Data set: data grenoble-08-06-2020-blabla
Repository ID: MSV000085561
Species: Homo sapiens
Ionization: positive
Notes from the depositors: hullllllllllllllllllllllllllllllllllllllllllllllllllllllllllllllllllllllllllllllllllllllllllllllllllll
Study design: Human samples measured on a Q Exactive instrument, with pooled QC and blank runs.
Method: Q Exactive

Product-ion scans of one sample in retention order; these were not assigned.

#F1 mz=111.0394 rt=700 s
"mz","Intensity"
"67.0635","77"
"67.0674","58"
"72.9377","41"
"77.9993","73"
"78.9997","21"
"87.0045","589"
"88.0047","999"
"89.0021","60"
"96.0097","92"
"96.9507","82"
"97.0099","776"
"98.0073","30"
"99.0143","162"
"100.0112","36"
"106.0149","87"

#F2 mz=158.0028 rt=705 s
"mz","Intensity"
"55.9351","34"
"60.9873","12"
"72.9377","12"
"74.9380","11"
"78.9975","113"
"86.0969","13"
"97.0079","438"
"102.0134","10"
"106.9922","256"
"112.1122","34"
"117.9598","10"
"120.0237","77"
"125.0025","999"
"128.9505","17"
"130.0078","68"
"135.9451","11"
"146.9611","17"
"148.0182","191"
"153.9553","11"
"158.0033","22"

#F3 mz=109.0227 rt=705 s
"mz","Intensity"
"65.9930","16"
"67.0548","24"
"70.9424","23"
"71.9408","19"
"74.9981","60"
"77.0016","83"
"77.9992","33"
"81.0703","26"
"84.0035","15"
"86.0068","999"
"87.0044","282"
"88.9525","14"
"89.0087","31"
"95.0120","152"
"96.0095","41"
"96.9506","35"
"98.0137","195"
"106.9631","12"
"109.0226","103"

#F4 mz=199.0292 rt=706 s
"mz","Intensity"
"55.9352","54"
"74.0971","150"
"78.9975","100"
"88.9688","19"
"97.0080","218"
"100.0761","47"
"106.9922","367"
"120.0235","30"
"125.0026","999"
"125.9610","13"
"128.9507","95"
"130.0078","66"
"135.9453","31"
"146.9612","98"
"148.0184","144"
"153.9555","28"
"158.0027","432"
"158.9613","65"
"169.9776","24"
"176.0133","391"
"176.9718","38"
"199.0292","35"

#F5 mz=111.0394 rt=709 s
"mz","Intensity"
"52.0726","18"
"72.9377","23"
"78.9993","32"
"87.0044","337"
"88.0047","999"
"96.0097","46"
"97.0099","790"
"99.0136","120"
"100.0116","77"
"106.0148","55"

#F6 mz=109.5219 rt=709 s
"mz","Intensity"
"72.9376","24"
"77.9993","77"
"86.0068","70"
"87.0045","999"
"90.9482","12"
"96.0097","131"

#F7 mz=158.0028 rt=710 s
"mz","Intensity"
"55.9352","41"
"78.9975","117"
"86.0968","11"
"97.0080","442"
"106.9922","248"
"112.0758","13"
"112.1122","35"
"117.9595","13"
"120.0237","60"
"125.0025","999"
"128.9507","18"
"130.0078","75"
"146.9607","19"
"148.0183","189"
"158.0024","25"

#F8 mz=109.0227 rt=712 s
"mz","Intensity"
"65.9931","19"
"67.0548","33"
"67.9965","12"
"70.9422","11"
"71.9408","19"
"74.9982","62"
"77.0016","121"
"77.9994","47"
"81.0705","12"
"84.0032","18"
"86.0069","999"
"87.0045","414"
"88.9525","11"
"89.0089","30"
"95.0120","138"
"96.0097","65"
"98.0138","165"
"104.9888","11"
"109.0226","85"

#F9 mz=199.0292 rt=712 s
"mz","Intensity"
"55.9351","57"
"74.0970","148"
"78.9975","96"
"88.9688","19"
"96.9477","21"
"97.0079","220"
"100.0759","41"
"106.9921","423"
"120.0239","26"
"125.0025","999"
"128.9507","116"
"130.0079","74"
"135.9450","35"
"146.9611","98"
"148.0183","137"
"153.9557","37"
"158.0026","490"
"158.9612","62"
"169.9769","27"
"176.0131","390"
"176.9715","46"
"199.0293","35"

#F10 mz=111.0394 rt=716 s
"mz","Intensity"
"77.9991","24"
"87.0045","508"
"88.0046","999"
"96.0096","51"
"97.0098","825"
"99.0134","170"
"100.0116","93"
"106.0147","71"

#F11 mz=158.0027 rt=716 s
"mz","Intensity"
"55.9351","36"
"78.9976","102"
"86.0969","12"
"97.0080","418"
"102.0133","11"
"106.9922","223"
"112.0759","18"
"112.1122","33"
"120.0236","61"
"125.0025","999"
"128.9506","16"
"130.0078","74"
"130.0651","12"
"146.9609","21"
"148.0182","185"
"153.9556","13"
"158.0025","30"

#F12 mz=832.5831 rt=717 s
"mz","Intensity"
"55.0550","10"
"56.0501","22"
"57.0706","22"
"60.0815","85"
"67.0550","21"
"71.0736","71"
"71.0861","16"
"79.0547","14"
"81.0703","18"
"85.1017","10"
"86.0969","495"
"91.0546","20"
"95.0858","21"
"98.9844","37"
"104.1070","40"
"105.0702","10"
"109.1012","10"
"124.9998","234"
"146.9815","111"
"184.0730","913"
"649.5114","12"
"832.5810","999"

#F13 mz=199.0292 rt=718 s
"mz","Intensity"
"55.9352","57"
"72.9377","16"
"74.0970","160"
"78.9976","95"
"88.9688","29"
"97.0080","203"
"100.0760","48"
"106.9922","400"
"120.0233","21"
"125.0025","999"
"128.9507","107"
"130.0079","73"
"135.9454","33"
"146.9611","104"
"148.0183","129"
"153.9559","34"
"158.0026","433"
"158.9611","66"
"169.9771","29"
"176.0131","374"
"176.9716","33"
"199.0296","35"

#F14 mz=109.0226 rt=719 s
"mz","Intensity"
"54.9379","12"
"67.0549","26"
"70.9424","19"
"71.9410","24"
"74.9982","71"
"77.0015","96"
"77.9993","43"
"81.0703","14"
"84.0034","41"
"85.0726","11"
"86.0068","999"
"87.0045","509"
"88.9529","19"
"89.0089","31"
"95.0120","119"
"96.0095","80"
"98.0138","222"
"109.0224","93"

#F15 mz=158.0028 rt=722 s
"mz","Intensity"
"55.9352","39"
"60.9873","11"
"72.9375","11"
"78.9976","111"
"86.0969","13"
"97.0080","440"
"106.9921","247"
"112.0758","17"
"112.1122","34"
"117.9595","11"
"120.0237","68"
"125.0025","999"
"128.9507","13"
"130.0078","71"
"130.0652","12"
"146.9611","11"
"148.0182","201"
"158.0030","21"

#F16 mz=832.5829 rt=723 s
"mz","Intensity"
"56.0503","20"
"57.0707","23"
"58.0661","11"
"60.0815","85"
"67.0549","28"
"71.0736","78"
"71.0862","10"
"79.0550","19"
"81.0705","18"
"86.0969","531"
"91.0547","25"
"95.0860","16"
"96.9470","15"
"98.9846","33"
"104.1073","39"
"105.0701","12"
"119.0856","11"
"124.9999","276"
"146.9817","106"
"184.0732","999"
"649.5154","14"
"832.5820","956"

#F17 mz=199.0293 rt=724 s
"mz","Intensity"
"55.9352","63"
"74.0970","165"
"78.9975","105"
"88.9689","24"
"96.9516","20"
"97.0079","232"
"100.0761","47"
"106.9921","433"
"120.0236","31"
"125.0025","999"
"128.9506","120"
"130.0077","79"
"135.9451","41"
"146.9610","105"
"148.0183","130"
"153.9556","33"
"158.0026","484"
"158.9612","63"
"169.9769","21"
"176.0131","375"
"176.9720","36"
"199.0282","35"

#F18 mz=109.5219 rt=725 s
"mz","Intensity"
"68.9941","11"
"72.9377","21"
"77.9993","101"
"86.0069","58"
"87.0045","999"
"95.0121","15"
"96.0097","136"

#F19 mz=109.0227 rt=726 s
"mz","Intensity"
"55.0550","11"
"65.9931","15"
"67.0549","31"
"70.9424","26"
"71.9407","28"
"74.9981","66"
"77.0016","77"
"77.9994","16"
"81.0703","11"
"84.0034","19"
"86.0069","999"
"87.0045","286"
"88.9528","15"
"89.0089","17"
"92.9339","11"
"95.0121","158"
"96.0097","44"
"96.9471","31"
"98.0138","202"
"109.0225","86"

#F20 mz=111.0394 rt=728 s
"mz","Intensity"
"77.9994","47"
"78.9993","58"
"87.0046","498"
"88.0047","999"
"96.0095","40"
"97.0099","785"
"99.0139","145"
"100.0118","78"
"106.0151","51"

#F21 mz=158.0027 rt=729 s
"mz","Intensity"
"55.9351","36"
"56.0502","11"
"60.9874","11"
"78.9975","122"
"86.0969","14"
"97.0079","424"
"102.0133","11"
"106.9921","244"
"112.0758","14"
"112.1123","39"
"117.9598","12"
"120.0237","69"
"125.0025","999"
"128.9508","19"
"130.0077","68"
"130.0654","11"
"143.0128","11"
"146.9613","24"
"148.0182","212"
"152.9971","11"
"153.9555","18"
"158.0031","22"

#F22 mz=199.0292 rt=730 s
"mz","Intensity"
"55.9352","61"
"74.0970","170"
"78.9975","99"
"88.9688","30"
"97.0079","215"
"100.0762","44"
"106.9921","440"
"107.9511","14"
"120.0236","21"
"125.0025","999"
"128.9507","130"
"130.0076","66"
"135.9451","56"
"146.9610","104"
"148.0183","126"
"153.9558","35"
"158.0026","448"
"158.9610","75"
"169.9768","30"
"176.0131","363"
"176.9713","56"
"199.0284","30"

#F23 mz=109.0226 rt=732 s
"mz","Intensity"
"54.9383","11"
"65.9931","10"
"67.0549","35"
"70.9424","25"
"71.9408","28"
"72.9376","11"
"74.9982","63"
"77.0015","80"
"77.9993","33"
"81.0705","16"
"84.0035","19"
"86.0069","999"
"87.0045","296"
"88.9525","11"
"89.0089","18"
"95.0120","130"
"96.0097","35"
"98.0138","248"
"106.9630","14"
"109.0226","85"

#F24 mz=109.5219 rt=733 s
"mz","Intensity"
"72.9377","25"
"77.9993","103"
"86.0068","74"
"87.0045","999"
"96.0097","145"
"98.0137","10"

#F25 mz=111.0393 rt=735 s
"mz","Intensity"
"87.0045","508"
"88.0046","999"
"89.0019","31"
"96.0096","71"
"97.0099","859"
"99.0139","143"
"100.0116","96"
"106.0150","53"

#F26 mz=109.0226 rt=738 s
"mz","Intensity"
"57.0047","11"
"65.9929","14"
"67.0548","31"
"67.9965","20"
"70.9426","22"
"71.9407","28"
"72.9381","12"
"74.9981","57"
"77.0016","93"
"77.9994","30"
"84.0032","23"
"86.0069","999"
"87.0045","329"
"89.0088","21"
"95.0121","131"
"96.0097","68"
"98.0138","203"
"109.0223","73"

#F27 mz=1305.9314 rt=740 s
"mz","Intensity"
"56.0502","13"
"60.0815","75"
"71.0736","50"
"86.0969","374"
"98.9845","35"
"104.1073","47"
"124.9998","220"
"146.9814","15"
"184.0731","999"
"185.0759","10"
"1305.9305","301"

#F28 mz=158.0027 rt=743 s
"mz","Intensity"
"55.9351","30"
"56.0502","13"
"72.9377","12"
"74.9382","11"
"78.9976","132"
"86.0971","13"
"97.0080","423"
"106.9922","256"
"112.0760","20"
"112.1124","43"
"115.9639","13"
"120.0237","61"
"125.0026","999"
"128.9508","19"
"130.0078","86"
"130.0651","12"
"135.9446","11"
"146.9613","19"
"148.0183","200"
"153.9560","12"
"158.0027","25"

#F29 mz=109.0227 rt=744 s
"mz","Intensity"
"65.9930","11"
"67.0549","41"
"70.9424","27"
"71.9406","22"
"74.9981","55"
"77.0015","105"
"77.9993","32"
"81.0704","22"
"84.0033","23"
"86.0068","999"
"87.0045","340"
"89.0085","22"
"95.0120","109"
"96.0093","61"
"98.0137","194"
"107.0192","11"
"109.0227","126"

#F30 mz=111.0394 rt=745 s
"mz","Intensity"
"57.9356","20"
"72.9373","23"
"77.9995","51"
"78.9994","65"
"87.0045","384"
"88.0047","999"
"90.0084","27"
"96.0095","52"
"97.0099","808"
"98.0077","25"
"99.0135","94"
"106.0151","85"

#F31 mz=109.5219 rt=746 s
"mz","Intensity"
"68.9940","16"
"72.9379","19"
"77.9993","86"
"86.0068","54"
"87.0045","999"
"90.9482","17"
"96.0097","152"

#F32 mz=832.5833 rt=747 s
"mz","Intensity"
"55.0549","10"
"56.0502","18"
"57.0706","19"
"58.0661","10"
"60.0815","89"
"67.0549","18"
"71.0736","65"
"71.0862","11"
"79.0549","13"
"81.0703","15"
"86.0969","501"
"91.0547","25"
"93.0702","11"
"95.0861","18"
"98.9846","38"
"104.1073","39"
"105.0701","10"
"124.9999","248"
"146.9815","106"
"184.0732","999"
"649.5154","13"
"832.5816","958"

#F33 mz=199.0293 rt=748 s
"mz","Intensity"
"55.9352","65"
"72.9378","16"
"74.0971","193"
"78.9976","104"
"88.9688","28"
"97.0080","221"
"100.0762","45"
"106.9922","420"
"120.0238","38"
"125.0026","999"
"128.9508","115"
"130.0078","68"
"135.9452","40"
"146.9611","102"
"148.0183","129"
"153.9550","35"
"158.0027","416"
"158.9611","59"
"169.9773","24"
"176.0132","390"
"176.9718","42"
"199.0295","37"

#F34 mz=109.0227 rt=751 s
"mz","Intensity"
"65.9930","24"
"67.0548","28"
"67.9965","12"
"70.9424","17"
"71.9408","30"
"74.9983","53"
"77.0016","91"
"77.9992","20"
"81.0704","12"
"84.0033","20"
"86.0069","999"
"87.0045","226"
"88.9529","21"
"89.0088","30"
"95.0120","128"
"96.0096","22"
"98.0138","200"
"106.9633","11"
"107.0192","10"
"109.0228","113"

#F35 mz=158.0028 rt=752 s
"mz","Intensity"
"55.9352","35"
"72.9378","10"
"78.9975","121"
"86.0968","20"
"97.0080","444"
"102.0550","13"
"106.9922","266"
"112.0756","21"
"112.1121","44"
"115.9644","11"
"117.9599","12"
"120.0236","75"
"125.0025","999"
"127.0067","10"
"128.9507","18"
"130.0079","73"
"130.0654","13"
"146.9611","22"
"148.0182","223"
"153.9558","11"
"158.0026","25"

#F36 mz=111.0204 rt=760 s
"mz","Intensity"
"68.0496","41"
"77.9991","37"
"87.0044","401"
"88.0047","999"
"97.0098","726"
"98.8524","31"
"99.0134","138"
"100.0117","131"
"104.9982","32"
"106.0152","78"
"111.0204","93"

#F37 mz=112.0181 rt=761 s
"mz","Intensity"
"69.9033","28"
"70.0658","40"
"83.0860","36"
"88.0046","117"
"89.0023","999"
"97.0101","110"
"98.0075","832"
"100.0112","247"
"107.0125","88"
"112.0181","108"

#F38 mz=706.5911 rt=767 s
"mz","Intensity"
"60.0815","89"
"71.0735","31"
"86.0969","351"
"87.1001","28"
"98.9844","27"
"104.1073","35"
"124.9998","236"
"126.0033","11"
"184.0730","999"
"185.0766","75"
"186.0775","29"
"706.5856","292"

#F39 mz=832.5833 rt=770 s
"mz","Intensity"
"56.0502","13"
"57.0706","21"
"60.0815","97"
"67.0548","17"
"71.0735","66"
"71.0862","11"
"79.0548","12"
"81.0705","14"
"86.0969","518"
"91.0547","16"
"95.0858","17"
"98.9845","42"
"104.1072","41"
"124.9998","288"
"146.9816","79"
"184.0731","999"
"649.5142","12"
"832.5814","840"

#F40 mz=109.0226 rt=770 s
"mz","Intensity"
"67.0548","51"
"70.9423","24"
"71.9408","33"
"74.9982","83"
"77.0016","96"
"77.9993","39"
"84.0032","31"
"86.0068","999"
"87.0045","431"
"88.9529","13"
"89.0086","45"
"95.0120","120"
"96.0098","74"
"98.0138","265"
"109.0225","104"

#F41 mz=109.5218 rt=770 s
"mz","Intensity"
"68.9941","10"
"72.9378","22"
"77.9992","90"
"86.0068","65"
"87.0045","999"
"90.9479","14"
"95.0120","13"
"96.0096","144"

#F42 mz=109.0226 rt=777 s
"mz","Intensity"
"65.9927","18"
"67.0547","35"
"70.9424","15"
"71.9408","36"
"74.9982","81"
"77.0015","108"
"81.0701","12"
"84.0033","24"
"86.0069","999"
"87.0045","257"
"88.9526","19"
"89.0087","15"
"95.0122","123"
"96.0099","25"
"98.0138","224"
"106.9628","16"
"109.0226","81"

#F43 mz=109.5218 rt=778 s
"mz","Intensity"
"72.9378","24"
"77.0017","12"
"77.9992","83"
"86.0069","79"
"87.0045","999"
"96.0096","144"
"98.0142","17"
"99.0143","11"

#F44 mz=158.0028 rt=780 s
"mz","Intensity"
"55.9351","33"
"56.0503","14"
"60.9873","14"
"74.9382","16"
"78.9976","119"
"86.0971","13"
"97.0080","430"
"106.9922","262"
"112.0760","16"
"112.1122","59"
"115.9644","12"
"117.9597","18"
"120.0237","53"
"125.0025","999"
"128.9504","14"
"130.0079","68"
"135.9696","12"
"146.9608","19"
"148.0183","222"
"153.9552","13"
"158.0030","20"

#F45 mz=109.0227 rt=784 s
"mz","Intensity"
"54.9384","12"
"65.9932","11"
"67.0548","48"
"67.9965","11"
"70.9424","19"
"71.9408","26"
"74.9983","80"
"77.0016","101"
"77.9992","20"
"79.0551","11"
"81.0703","24"
"84.0033","28"
"86.0069","999"
"87.0045","285"
"88.9525","16"
"89.0086","39"
"95.0120","171"
"96.0095","32"
"98.0139","230"
"109.0226","115"

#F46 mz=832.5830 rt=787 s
"mz","Intensity"
"55.0549","11"
"56.0502","19"
"57.0706","19"
"58.0662","10"
"60.0815","89"
"67.0549","14"
"71.0736","63"
"79.0547","11"
"81.0703","15"
"86.0969","501"
"91.0545","17"
"95.0858","15"
"98.9845","36"
"104.1073","34"
"124.9998","248"
"146.9815","86"
"184.0730","999"
"832.5808","783"

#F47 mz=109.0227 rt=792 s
"mz","Intensity"
"65.9930","15"
"67.0549","34"
"70.9425","38"
"71.9407","31"
"74.9982","82"
"77.0014","107"
"77.9993","53"
"81.0704","27"
"82.9239","15"
"84.0033","33"
"86.0068","999"
"87.0045","555"
"89.0088","49"
"95.0120","157"
"96.0098","90"
"98.0139","266"
"109.0225","136"

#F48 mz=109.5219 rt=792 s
"mz","Intensity"
"72.9378","21"
"77.9992","80"
"86.0069","62"
"87.0045","999"
"90.9481","10"
"96.0097","150"

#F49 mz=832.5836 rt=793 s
"mz","Intensity"
"56.0503","16"
"57.0707","13"
"60.0815","88"
"67.0550","17"
"71.0736","54"
"71.0861","10"
"81.0706","11"
"86.0969","470"
"91.0545","19"
"93.0703","11"
"95.0859","16"
"98.9845","33"
"104.1073","30"
"124.9998","247"
"146.9815","70"
"184.0731","999"
"832.5816","817"

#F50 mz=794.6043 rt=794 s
"mz","Intensity"
"56.0502","13"
"60.0815","83"
"71.0736","44"
"86.0969","411"
"95.0859","10"
"98.9845","34"
"104.1072","40"
"124.9999","253"
"146.9817","20"
"184.0732","999"
"185.0776","12"
"794.5974","565"

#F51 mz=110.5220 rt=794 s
"mz","Intensity"
"68.9940","12"
"72.9378","24"
"77.9992","80"
"87.0045","999"
"88.0046","111"
"90.9482","12"
"96.0097","127"
"97.0099","105"
"99.0140","18"

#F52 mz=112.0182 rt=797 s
"mz","Intensity"
"79.9973","59"
"88.0045","125"
"89.0023","999"
"97.0097","88"
"98.0076","723"
"100.0112","272"
"107.0128","54"
"112.0180","97"

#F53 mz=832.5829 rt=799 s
"mz","Intensity"
"56.0503","13"
"57.0707","15"
"60.0815","97"
"67.0549","13"
"71.0736","66"
"81.0704","10"
"86.0970","484"
"91.0547","11"
"98.9846","38"
"104.1074","29"
"124.9999","257"
"146.9817","65"
"184.0732","999"
"832.5821","795"

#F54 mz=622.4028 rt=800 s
"mz","Intensity"
"57.0706","12"
"60.0815","11"
"71.0860","13"
"86.0969","78"
"104.1070","13"
"124.9999","38"
"132.1019","11"
"158.1163","12"
"184.0731","173"
"210.0369","128"
"221.1070","420"
"228.0470","11"
"247.1224","123"
"253.0789","958"
"279.0945","255"
"283.2631","17"
"396.3464","54"
"622.4023","999"

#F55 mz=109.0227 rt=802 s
"mz","Intensity"
"51.0636","14"
"65.9930","28"
"67.0548","38"
"70.9423","25"
"71.9408","32"
"74.9982","97"
"77.0017","57"
"81.0700","14"
"84.0033","55"
"86.0069","999"
"87.0045","212"
"89.0084","22"
"95.0120","125"
"96.0096","41"
"96.1132","13"
"98.0139","223"
"109.0230","75"

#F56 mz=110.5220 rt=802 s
"mz","Intensity"
"72.9378","30"
"77.9992","93"
"87.0045","999"
"88.0047","143"
"90.9481","15"
"96.0097","190"
"97.0099","121"
"99.0141","13"
"106.0150","13"

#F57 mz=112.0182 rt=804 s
"mz","Intensity"
"59.9309","47"
"59.9715","42"
"61.0597","54"
"86.0461","47"
"88.0046","99"
"89.0023","999"
"92.0379","55"
"96.9527","102"
"97.0098","118"
"98.0076","892"
"100.0118","163"
"101.0106","45"
"107.0127","82"

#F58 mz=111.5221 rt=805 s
"mz","Intensity"
"88.0047","999"
"89.0023","301"
"97.0099","650"
"98.0075","301"
"100.0116","96"
"106.0146","49"

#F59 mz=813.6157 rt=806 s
"mz","Intensity"
"56.0502","10"
"60.0815","84"
"71.0736","40"
"86.0969","391"
"87.1002","26"
"98.9845","30"
"104.1073","32"
"124.9998","263"
"184.0732","999"
"185.0768","57"
"186.0776","25"

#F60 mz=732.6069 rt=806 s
"mz","Intensity"
"60.0815","80"
"71.0735","33"
"86.0969","363"
"87.1001","24"
"98.9844","25"
"104.1072","28"
"124.9998","245"
"184.0732","999"
"185.0766","75"
"186.0776","14"

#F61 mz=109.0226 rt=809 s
"mz","Intensity"
"65.9933","19"
"67.0549","34"
"70.9426","25"
"71.9407","35"
"74.9981","42"
"77.0018","72"
"77.9994","42"
"84.0032","34"
"86.0069","999"
"87.0046","338"
"88.9530","23"
"89.0086","25"
"95.0120","143"
"96.0098","48"
"96.9527","31"
"98.0139","208"
"109.0228","114"

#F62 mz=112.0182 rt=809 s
"mz","Intensity"
"88.0044","125"
"89.0024","999"
"97.0098","170"
"98.0076","944"
"100.0114","213"
"112.0179","87"

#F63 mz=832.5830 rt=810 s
"mz","Intensity"
"56.0502","14"
"57.0707","13"
"60.0815","89"
"67.0550","10"
"71.0736","57"
"86.0969","448"
"95.0858","10"
"98.9844","39"
"104.1073","25"
"124.9998","233"
"146.9815","55"
"184.0732","999"
"832.5817","712"
